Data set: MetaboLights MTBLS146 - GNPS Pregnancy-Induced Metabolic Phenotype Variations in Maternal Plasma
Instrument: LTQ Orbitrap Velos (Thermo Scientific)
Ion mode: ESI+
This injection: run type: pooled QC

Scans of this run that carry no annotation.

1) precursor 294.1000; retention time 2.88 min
(132.0941, 20.4), (133.1194, 9.7), (160.0815, 100.0), (161.0736, 74.5), (247.1053, 7.3), (248.1624, 11.2)

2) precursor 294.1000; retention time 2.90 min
(132.0849, 18.8), (133.0852, 9.8), (160.0690, 100.0), (161.0490, 75.5), (247.1322, 5.8), (248.1113, 11.9)

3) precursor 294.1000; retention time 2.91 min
(132.0865, 16.6), (133.0945, 7.9), (160.0672, 100.0), (161.0788, 64.8), (247.1440, 6.8), (248.0946, 8.8)

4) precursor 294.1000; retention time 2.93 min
(132.0757, 17.7), (133.0973, 10.7), (160.0947, 100.0), (161.0561, 77.9), (247.1259, 6.0), (248.1522, 12.2)

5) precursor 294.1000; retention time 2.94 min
(132.0676, 18.2), (133.0720, 9.7), (160.0508, 100.0), (161.0366, 73.6), (247.1353, 6.5), (248.1396, 11.8)

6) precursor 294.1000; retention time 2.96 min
(132.1401, 18.6), (133.1147, 9.3), (160.1131, 100.0), (161.1008, 81.7), (247.1971, 6.9), (248.1950, 11.2)

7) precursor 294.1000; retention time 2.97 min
(132.0988, 19.8), (133.1106, 13.4), (160.0921, 99.3), (161.0744, 100.0), (247.1387, 4.7), (248.1407, 16.7)

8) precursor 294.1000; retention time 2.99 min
(132.0766, 18.1), (133.0812, 9.1), (160.0552, 100.0), (161.0457, 72.6), (247.1296, 5.9), (248.1200, 12.1)

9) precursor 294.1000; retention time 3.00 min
(132.1111, 18.9), (133.1038, 11.3), (160.1008, 100.0), (161.0578, 84.9), (247.1474, 5.9), (248.1293, 12.4)

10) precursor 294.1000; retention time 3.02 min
(132.0626, 16.2), (133.0840, 5.9), (160.0828, 100.0), (161.0485, 42.5), (247.1322, 7.5), (248.1192, 6.2)

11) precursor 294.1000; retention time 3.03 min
(132.1103, 18.8), (133.0945, 10.0), (160.0532, 100.0), (161.0638, 72.4), (247.1483, 6.9), (248.1707, 12.5)

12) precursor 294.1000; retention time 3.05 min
(132.1273, 18.9), (133.1201, 7.1), (160.0957, 100.0), (161.0851, 61.5), (247.1512, 6.9), (248.1765, 9.9)

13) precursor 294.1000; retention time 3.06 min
(132.0840, 18.5), (133.1126, 10.2), (160.0492, 100.0), (161.0445, 84.3), (247.1607, 6.9), (248.1366, 12.8)

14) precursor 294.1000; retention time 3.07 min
(132.1157, 18.0), (133.1011, 9.4), (160.0828, 100.0), (161.0735, 66.6), (247.1693, 6.9), (248.1692, 8.8)

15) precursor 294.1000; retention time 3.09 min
(132.0896, 17.0), (133.0912, 6.5), (160.0731, 100.0), (161.0516, 51.6), (247.1388, 7.7), (248.1004, 6.8)

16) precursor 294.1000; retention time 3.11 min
(132.0995, 18.0), (133.0700, 8.9), (160.0711, 100.0), (161.0664, 65.8), (247.1412, 6.8), (248.1277, 10.7)

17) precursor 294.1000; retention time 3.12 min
(132.0759, 19.2), (133.0769, 11.2), (160.0325, 100.0), (161.0429, 82.7), (247.0703, 5.9), (248.0963, 11.6)

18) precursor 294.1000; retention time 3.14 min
(132.1139, 18.1), (133.0876, 7.5), (160.0599, 100.0), (161.0544, 61.2), (247.1541, 6.6), (248.1330, 9.6)

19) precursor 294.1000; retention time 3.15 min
(132.0941, 19.4), (133.0975, 11.1), (160.0714, 100.0), (161.0429, 79.5), (247.0988, 6.7), (248.1028, 12.3)

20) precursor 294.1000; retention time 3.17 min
(132.0844, 16.5), (133.1058, 8.7), (160.0784, 100.0), (161.0501, 64.6), (247.1570, 6.8), (248.1357, 8.9)

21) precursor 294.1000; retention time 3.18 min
(132.0719, 17.6), (133.0597, 7.5), (160.0664, 100.0), (161.0472, 56.2), (247.1294, 7.8), (248.1064, 8.7)

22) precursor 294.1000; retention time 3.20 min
(132.1067, 17.1), (133.0737, 8.2), (160.0752, 100.0), (161.0958, 62.5), (247.1437, 6.6), (248.1579, 10.7)

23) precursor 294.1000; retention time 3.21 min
(132.0763, 17.9), (133.0758, 8.8), (160.0524, 100.0), (161.0500, 68.7), (247.1255, 6.2), (248.1112, 10.8)

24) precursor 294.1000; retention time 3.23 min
(132.0637, 17.4), (133.0791, 7.6), (160.0653, 100.0), (161.0312, 55.2), (247.1518, 7.0), (248.1471, 9.0)

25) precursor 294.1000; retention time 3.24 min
(132.0969, 18.4), (133.0910, 6.8), (160.1174, 100.0), (161.0506, 59.1), (247.1459, 6.4), (248.1293, 9.0)

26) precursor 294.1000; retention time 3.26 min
(132.0694, 18.2), (133.0738, 6.9), (160.0582, 100.0), (161.0606, 59.8), (247.1307, 6.5), (248.1445, 9.6)

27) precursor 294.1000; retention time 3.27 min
(132.0988, 16.9), (133.1046, 9.4), (160.0819, 100.0), (161.0673, 75.7), (247.1183, 6.3), (248.1259, 11.0)

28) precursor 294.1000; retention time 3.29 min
(132.1036, 17.2), (133.0913, 8.4), (160.0762, 100.0), (161.0518, 62.1), (247.1348, 7.0), (248.1490, 9.1)

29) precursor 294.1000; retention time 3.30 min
(132.0583, 16.2), (133.0687, 8.3), (160.0286, 100.0), (161.0150, 57.5), (247.1108, 7.4), (248.0674, 8.5)

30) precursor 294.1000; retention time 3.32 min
(132.0735, 18.9), (133.0723, 9.6), (160.0624, 100.0), (161.0504, 74.0), (247.1391, 6.0), (248.1138, 12.8)
